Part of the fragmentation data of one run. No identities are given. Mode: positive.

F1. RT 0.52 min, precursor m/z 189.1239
189.1212 100
143.1162 72
132.1034 69
166.0391 38
129.0602 35
129.0783 34
113.1055 33
102.0560 31
132.0823 27
149.9676 26
170.0894 26
95.0478 24
131.0004 23
143.0692 22

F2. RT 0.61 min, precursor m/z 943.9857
293.0999 100
251.0944 77
110.0742 75
476.7490 72
672.4481 68
772.9905 65
878.9590 65
241.9400 60
643.2999 56
943.9954 56
461.3375 53
185.8361 51
541.0009 51
300.8397 46

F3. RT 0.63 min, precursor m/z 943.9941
943.9945 100
166.0571 43
188.0673 42
380.3900 41
628.5215 41
430.7331 39
753.3594 39
177.9673 38
723.5427 37
205.1000 36
736.8192 36
176.1217 34
856.6362 34
807.5933 31

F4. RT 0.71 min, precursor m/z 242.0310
147.0455 100
202.9738 90
112.0330 89
171.1683 87
152.0684 84
209.0490 75
165.0611 74
231.1641 74
112.9913 72
179.1027 72
136.0709 67
240.1204 67
203.0333 66
222.0340 62

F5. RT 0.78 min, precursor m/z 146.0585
129.1147 100
120.1077 47
138.1186 46
111.1039 30
124.1134 15
89.1060 12
130.1137 10
144.0795 10
142.1271 10
97.0136 9
97.0872 9
96.0847 9
125.1143 8
129.0580 8

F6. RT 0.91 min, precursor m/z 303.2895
285.2775 100
285.1751 83
240.9937 78
267.1541 77
184.1174 75
112.0287 72
173.0898 72
265.1834 72
301.2229 68
178.9987 67
286.2833 67
301.1849 63
219.2111 60
233.1440 60

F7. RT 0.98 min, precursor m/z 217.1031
217.1057 100
171.0849 67
174.9841 56
97.0135 56
171.0614 56
112.0434 46
131.0073 46
177.0048 44
110.9822 41
174.1333 41
199.9458 39
165.9776 33
200.1316 32
161.0007 27

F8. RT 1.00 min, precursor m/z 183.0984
183.0993 100
144.0659 23
141.9543 20
129.1145 20
97.9702 18
181.0466 18
164.9664 17
123.0681 17
98.0197 17
181.0740 17
135.0514 15
125.0497 14
91.0514 14
100.0715 12

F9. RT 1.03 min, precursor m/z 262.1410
262.1373 100
205.0915 99
225.0540 84
244.1194 74
198.1116 70
132.1030 68
190.9960 64
223.0552 64
130.9993 62
136.9219 61
186.0723 61
91.0837 56
220.9707 56
245.1419 56

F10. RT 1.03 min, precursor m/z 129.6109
112.0267 100
113.9643 75
86.0021 67
103.0516 64
113.0569 59
114.0918 56
122.0306 33

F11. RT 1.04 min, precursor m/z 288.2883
286.2772 100
227.0046 39
254.2193 39
121.1068 38
227.1815 38
247.2746 37
277.9195 36
273.2088 35
147.9397 34
102.0923 33
288.2922 33
146.0433 31
226.0671 31
95.0052 30

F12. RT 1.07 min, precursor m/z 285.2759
285.2769 100
195.1770 42
244.2330 40
226.0702 29
103.0739 22
107.0886 22
268.7995 22
101.0594 21
157.1308 21
212.2521 21
149.1442 21
125.0965 20
161.1347 20
247.2590 20

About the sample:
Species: Homo sapiens
MS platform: maXis
Preparation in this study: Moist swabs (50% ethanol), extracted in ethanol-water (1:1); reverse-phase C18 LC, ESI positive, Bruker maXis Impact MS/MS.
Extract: ethanol-water (1:1)
Method: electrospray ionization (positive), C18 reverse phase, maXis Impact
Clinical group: healthy
Material: skin swab
Project: 3D molecular analysis of skin surface -man -Woman. MS/MS Data
